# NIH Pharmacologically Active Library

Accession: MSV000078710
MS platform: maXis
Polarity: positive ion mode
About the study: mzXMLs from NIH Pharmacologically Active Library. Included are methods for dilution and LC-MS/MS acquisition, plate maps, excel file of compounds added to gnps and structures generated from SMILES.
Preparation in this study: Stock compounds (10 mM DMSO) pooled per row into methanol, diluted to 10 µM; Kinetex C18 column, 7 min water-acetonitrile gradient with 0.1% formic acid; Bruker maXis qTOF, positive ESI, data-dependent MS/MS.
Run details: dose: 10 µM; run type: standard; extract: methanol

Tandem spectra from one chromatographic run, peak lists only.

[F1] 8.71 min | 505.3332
505.331 100
503.376 16
503.312 16
483.325 18
466.328 16
465.387 17
465.319 26
371.147 18
362.388 15
331.808 16
326.191 14
317.887 18
313.344 19
191.093 14
189.065 18
184.892 14
182.893 18
155.065 18

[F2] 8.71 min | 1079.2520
1079.247 100
1077.347 24
1077.265 71
1039.313 23
790.000 25
547.327 26
541.124 23
497.303 23
415.874 21
401.925 24
371.117 23
356.078 27
355.068 32
354.880 22
348.888 21
311.177 21
300.099 21
223.067 60

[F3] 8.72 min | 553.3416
553.344 3
551.628 8
551.350 4
551.260 4
550.631 10
513.319 3
499.285 7
498.285 48
497.281 100
497.216 4
442.220 9
441.214 33
385.154 4
319.141 3
215.084 3
184.953 3
129.989 3
117.959 4

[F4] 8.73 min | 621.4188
621.419 100
619.801 23
619.468 30
619.395 24
618.470 16
575.469 18
570.343 16
537.413 18
519.293 18
455.206 21
378.205 17
340.361 16
329.189 15
281.218 16
280.005 19
197.969 15
171.114 20
135.124 16

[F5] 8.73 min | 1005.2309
1005.231 100
1003.478 24
1003.237 71
1003.131 17
982.169 18
976.644 18
925.083 16
847.146 19
495.879 16
467.132 19
390.394 16
358.078 27
357.071 18
357.032 18
351.108 16
300.062 20
285.171 20
129.982 16

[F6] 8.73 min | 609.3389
609.334 100
607.526 18
607.381 18
606.884 22
401.339 16
310.318 15
299.061 21
286.012 14
285.014 20
283.260 15
272.213 15
271.137 15
241.110 16
237.975 15
237.140 16
191.022 15
167.059 14
129.991 14

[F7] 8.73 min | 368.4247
368.424 100
366.279 18
354.274 19
324.307 18
306.107 18
299.011 17
286.291 19
268.111 21
252.153 24
245.179 18
243.211 24
233.851 23
224.141 25
188.983 21
185.096 20
182.186 19
165.053 20
102.090 19

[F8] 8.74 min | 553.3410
551.630 28
551.361 13
550.628 24
499.291 9
498.284 39
497.277 100
443.214 10
442.212 13
441.219 29
410.162 7
373.213 8
348.130 7
342.155 7
307.097 7
298.344 7
168.950 9
137.009 7
126.097 9

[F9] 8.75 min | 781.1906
781.187 100
779.530 15
778.564 13
706.913 14
689.464 13
441.322 13
358.084 21
357.074 17
285.017 13
281.052 20
270.001 13
225.048 19
224.063 13
210.023 13
150.043 16
147.064 15
122.095 26
116.861 21

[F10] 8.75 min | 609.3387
609.339 100
607.395 75
607.336 31
605.887 20
586.059 22
478.156 20
469.293 19
357.067 23
355.056 19
300.075 19
285.007 31
281.051 26
228.263 20
221.087 29
189.010 20
158.971 25
149.147 19
129.990 28

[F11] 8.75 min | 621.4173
621.418 100
619.440 15
619.386 19
618.494 10
595.264 10
581.553 10
572.336 12
563.986 10
512.291 10
361.105 10
341.356 9
307.102 10
228.140 9
214.968 11
197.980 9
158.966 10
129.993 11
126.075 13

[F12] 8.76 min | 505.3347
503.437 94
502.294 62
485.338 100
465.302 71
463.297 71
389.273 61
344.338 81
329.167 64
290.173 61
281.091 85
255.157 67
198.117 68
171.062 74
140.080 72
133.988 71
128.954 77
105.072 61
96.921 62
